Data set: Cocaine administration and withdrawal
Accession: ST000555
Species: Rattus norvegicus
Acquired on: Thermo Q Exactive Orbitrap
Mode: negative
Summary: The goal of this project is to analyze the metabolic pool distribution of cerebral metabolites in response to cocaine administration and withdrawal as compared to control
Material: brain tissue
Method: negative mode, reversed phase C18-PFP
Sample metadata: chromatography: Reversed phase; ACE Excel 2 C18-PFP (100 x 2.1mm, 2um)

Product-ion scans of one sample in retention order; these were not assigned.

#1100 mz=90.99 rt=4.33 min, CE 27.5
(59.04, 57)
(70.97, 69)
(88.94, 26)
(90.96, 1000)

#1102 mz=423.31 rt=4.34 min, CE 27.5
(147.09, 61)
(153.98, 529)
(167.06, 334)
(175.99, 153)
(183.05, 48)
(252.88, 50)
(274.89, 45)
(276.14, 52)
(315.01, 55)
(318.88, 53)
(322.07, 93)
(334.12, 423)
(336.32, 53)
(348.54, 90)
(360.11, 182)
(368.27, 74)
(376.03, 102)
(378.25, 678)
(379.28, 114)
(380.48, 45)
(381.97, 96)
(385.31, 46)
(390.03, 143)
(392.38, 52)
(394.54, 88)
(405.05, 1000)
(406.07, 443)
(407.20, 304)

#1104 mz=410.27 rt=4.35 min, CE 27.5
(127.88, 400)
(146.04, 26)
(153.98, 48)
(252.06, 44)
(281.14, 1000)
(282.19, 214)
(342.05, 27)
(365.11, 60)
(366.18, 175)
(367.08, 50)
(391.28, 47)
(392.18, 91)
(393.78, 20)

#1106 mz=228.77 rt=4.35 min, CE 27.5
(70.99, 58)
(124.97, 35)
(138.05, 72)
(138.91, 38)
(140.59, 111)
(153.25, 30)
(155.12, 59)
(167.00, 139)
(168.08, 74)
(182.18, 37)
(183.60, 145)
(184.82, 911)
(186.39, 32)
(187.20, 29)
(188.83, 1000)
(190.04, 32)
(197.06, 40)
(210.00, 66)
(211.02, 187)
(213.33, 55)
(214.34, 75)
(229.10, 82)

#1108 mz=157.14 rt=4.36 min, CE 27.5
(99.15, 12)
(111.09, 7)
(113.05, 82)
(115.09, 6)
(127.09, 12)
(127.88, 11)
(129.04, 8)
(138.93, 51)
(157.05, 1000)

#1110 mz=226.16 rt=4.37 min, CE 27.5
(167.16, 55)
(182.20, 59)
(183.40, 62)
(184.05, 1000)
(185.20, 77)

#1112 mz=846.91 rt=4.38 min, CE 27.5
(515.92, 39)
(767.86, 122)
(777.59, 105)
(787.47, 78)
(788.17, 44)
(791.91, 40)
(792.92, 38)
(799.65, 46)
(802.19, 89)
(803.35, 42)
(806.03, 415)
(806.69, 131)
(810.31, 40)
(812.47, 65)
(815.94, 278)
(816.61, 342)
(819.97, 96)
(820.70, 97)
(822.14, 674)
(822.82, 516)
(826.29, 421)
(827.12, 61)
(828.35, 60)
(831.95, 1000)
(832.81, 628)
(833.70, 53)
(836.66, 324)
(837.33, 42)

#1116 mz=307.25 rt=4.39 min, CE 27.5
(233.21, 47)
(245.07, 27)
(257.22, 46)
(259.20, 1000)
(260.21, 189)
(261.17, 929)
(262.23, 152)
(263.20, 32)
(279.11, 92)
(289.15, 80)

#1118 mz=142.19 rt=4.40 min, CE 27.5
(70.86, 22)
(96.89, 7)
(98.15, 11)
(98.98, 18)
(100.95, 7)
(113.01, 15)
(122.83, 17)
(124.87, 26)
(127.04, 39)
(142.17, 1000)

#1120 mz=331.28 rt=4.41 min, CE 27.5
(161.97, 390)
(162.94, 35)
(189.18, 48)
(199.28, 21)
(243.15, 327)
(244.14, 97)
(253.22, 44)
(269.11, 682)
(270.23, 114)
(287.16, 1000)
(288.28, 180)
(295.28, 50)
(313.24, 382)
(314.30, 61)

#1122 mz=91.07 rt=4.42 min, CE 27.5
(58.91, 39)
(70.92, 57)
(89.13, 26)
(91.02, 1000)

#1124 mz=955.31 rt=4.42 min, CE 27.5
(775.60, 26)
(923.33, 73)
(925.10, 45)
(925.98, 44)
(928.54, 160)
(929.29, 40)
(931.82, 318)
(932.97, 73)
(934.04, 211)
(937.31, 607)
(937.98, 1000)
(940.49, 83)

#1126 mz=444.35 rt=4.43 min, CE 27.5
(127.94, 332)
(145.90, 765)
(146.98, 56)
(180.95, 57)
(194.08, 24)
(225.11, 70)
(226.23, 45)
(253.08, 27)
(254.19, 54)
(271.11, 214)
(272.13, 49)
(314.25, 236)
(315.29, 736)
(316.35, 135)
(319.44, 30)
(339.71, 26)
(349.22, 32)
(354.13, 41)
(355.36, 42)
(356.32, 63)
(381.07, 35)
(382.32, 28)
(400.23, 727)
(401.34, 223)
(411.27, 23)
(426.21, 1000)
(427.22, 362)
(427.95, 25)

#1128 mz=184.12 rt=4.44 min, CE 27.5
(56.91, 66)
(68.97, 147)
(74.14, 57)
(88.90, 435)
(92.77, 28)
(96.88, 37)
(100.98, 131)
(109.08, 59)
(121.08, 33)
(122.95, 48)
(124.96, 84)
(125.97, 28)
(133.01, 27)
(134.69, 21)
(137.11, 26)
(139.06, 1000)
(140.00, 224)
(141.04, 212)
(144.93, 38)
(147.01, 86)
(153.04, 66)
(153.97, 21)
(154.97, 149)
(165.08, 684)
(166.04, 303)
(167.02, 62)
(168.07, 40)
(184.04, 55)

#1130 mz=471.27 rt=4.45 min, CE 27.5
(153.91, 542)
(203.21, 284)
(227.18, 276)
(255.13, 113)
(262.94, 109)
(306.05, 126)
(334.09, 165)
(341.43, 197)
(350.01, 104)
(352.22, 105)
(365.27, 114)
(397.33, 320)
(398.99, 195)
(409.07, 120)
(412.02, 153)
(414.58, 274)
(418.18, 131)
(426.37, 652)
(427.39, 471)
(428.38, 136)
(436.56, 141)
(441.17, 186)
(442.20, 107)
(448.12, 290)
(452.39, 1000)
(453.31, 643)
(454.19, 479)
(471.25, 107)

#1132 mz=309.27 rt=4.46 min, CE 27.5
(247.19, 1000)
(248.17, 155)
(265.25, 29)
(291.14, 529)
(292.21, 96)

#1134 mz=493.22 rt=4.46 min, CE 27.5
(288.98, 31)
(315.26, 47)
(364.40, 33)
(373.40, 339)
(374.30, 49)
(403.49, 21)
(431.16, 39)
(447.38, 90)
(448.56, 77)
(449.19, 62)
(450.06, 46)
(461.16, 24)
(470.29, 46)
(471.23, 23)
(474.48, 117)
(475.23, 1000)
(476.29, 298)
(477.49, 58)
(478.94, 61)

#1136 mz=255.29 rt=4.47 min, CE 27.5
(99.20, 44)
(112.81, 29)
(127.18, 30)
(147.06, 26)
(148.44, 58)
(159.04, 52)
(168.33, 34)
(183.15, 33)
(191.23, 31)
(192.31, 76)
(209.05, 101)
(210.23, 360)
(211.11, 1000)
(212.18, 380)
(213.95, 22)
(223.10, 41)
(224.12, 28)
(226.69, 33)
(233.14, 51)
(237.09, 429)
(255.27, 371)

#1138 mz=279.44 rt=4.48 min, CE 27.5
(136.23, 66)
(149.84, 63)
(162.24, 70)
(162.86, 81)
(165.05, 126)
(177.90, 66)
(185.13, 148)
(190.89, 74)
(206.07, 150)
(207.14, 130)
(209.91, 63)
(217.44, 158)
(222.33, 48)
(223.14, 126)
(234.95, 1000)
(235.81, 40)
(239.04, 85)
(242.92, 101)
(246.15, 57)
(248.38, 254)
(249.17, 70)
(253.98, 43)
(258.35, 146)
(259.88, 226)
(261.02, 851)
(262.06, 672)
(264.02, 93)
(277.89, 43)

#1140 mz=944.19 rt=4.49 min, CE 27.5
(492.44, 54)
(618.40, 296)
(620.31, 1000)
(621.41, 290)
(634.07, 26)
(638.43, 49)
(738.80, 35)
(739.63, 186)
(740.67, 30)
(761.19, 271)
(762.22, 134)
(788.91, 47)
(789.72, 25)
(811.76, 41)
(839.47, 67)
(848.73, 138)
(849.79, 44)
(850.60, 25)
(851.50, 75)
(870.52, 310)
(871.16, 276)
(871.81, 60)
(907.65, 85)
(908.57, 53)
(913.15, 43)
(922.73, 33)
(926.74, 27)
(935.01, 47)

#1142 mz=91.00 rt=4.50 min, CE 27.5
(59.00, 44)
(70.95, 61)
(89.02, 24)
(90.91, 1000)

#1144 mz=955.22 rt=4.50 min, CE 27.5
(618.45, 161)
(619.41, 55)
(620.39, 83)
(621.27, 33)
(640.64, 36)
(642.33, 161)
(643.31, 111)
(772.10, 104)
(799.79, 48)
(821.21, 29)
(849.48, 46)
(850.46, 39)
(881.42, 64)
(882.33, 30)
(923.24, 104)
(925.13, 158)
(928.75, 326)
(929.92, 184)
(930.95, 66)
(931.71, 156)
(933.77, 158)
(934.88, 65)
(935.79, 31)
(937.24, 1000)
(937.98, 324)
(939.80, 131)
(940.64, 92)
(945.58, 48)

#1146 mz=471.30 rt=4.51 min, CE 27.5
(154.02, 29)
(261.25, 23)
(348.24, 29)
(353.25, 24)
(357.15, 45)
(363.92, 28)
(395.30, 26)
(410.17, 23)
(413.53, 30)
(426.27, 66)
(427.31, 34)
(440.21, 29)
(452.25, 120)
(453.28, 1000)
(454.23, 144)
(471.18, 25)

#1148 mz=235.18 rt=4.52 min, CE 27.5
(78.90, 1000)
(170.04, 39)
(178.15, 21)
(191.02, 118)
(204.69, 25)
(207.21, 22)
(217.11, 74)
(218.36, 37)
(220.29, 289)

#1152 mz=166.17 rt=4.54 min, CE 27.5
(96.47, 23)
(107.15, 42)
(111.30, 30)
(113.19, 43)
(118.88, 37)
(121.00, 235)
(122.87, 824)
(136.06, 127)
(136.87, 235)
(138.06, 28)
(140.95, 74)
(147.04, 69)
(148.99, 1000)
(150.05, 79)
(150.92, 59)
(153.13, 28)
(157.29, 752)
(166.12, 337)

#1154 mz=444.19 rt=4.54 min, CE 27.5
(128.08, 344)
(145.97, 512)
(181.10, 67)
(193.91, 30)
(225.00, 98)
(271.11, 285)
(272.32, 65)
(296.34, 43)
(314.15, 444)
(315.18, 343)
(320.46, 22)
(338.32, 25)
(339.08, 38)
(351.21, 27)
(354.25, 21)
(355.25, 50)
(382.12, 92)
(383.29, 29)
(385.05, 21)
(398.99, 54)
(400.21, 809)
(401.38, 321)
(413.26, 33)
(414.19, 47)
(425.01, 30)
(426.32, 1000)
(427.32, 175)

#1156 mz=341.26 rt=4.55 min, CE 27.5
(223.03, 1000)
(241.18, 38)
(297.16, 153)
(298.20, 151)
(323.27, 34)

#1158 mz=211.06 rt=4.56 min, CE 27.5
(153.97, 1000)
(167.13, 433)
(192.08, 25)

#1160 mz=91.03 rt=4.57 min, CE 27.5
(59.08, 29)
(70.84, 82)
(88.95, 27)
(90.90, 1000)

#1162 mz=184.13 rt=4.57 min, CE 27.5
(56.85, 70)
(69.05, 56)
(89.01, 582)
(93.09, 21)
(97.03, 52)
(100.85, 35)
(108.13, 35)
(108.94, 70)
(113.93, 29)
(122.13, 27)
(122.93, 36)
(124.42, 26)
(125.10, 40)
(127.01, 43)
(138.96, 1000)
(139.95, 106)
(140.91, 78)
(143.03, 24)
(153.06, 60)
(153.95, 61)
(155.08, 50)
(164.94, 496)
(165.90, 59)
(167.02, 110)
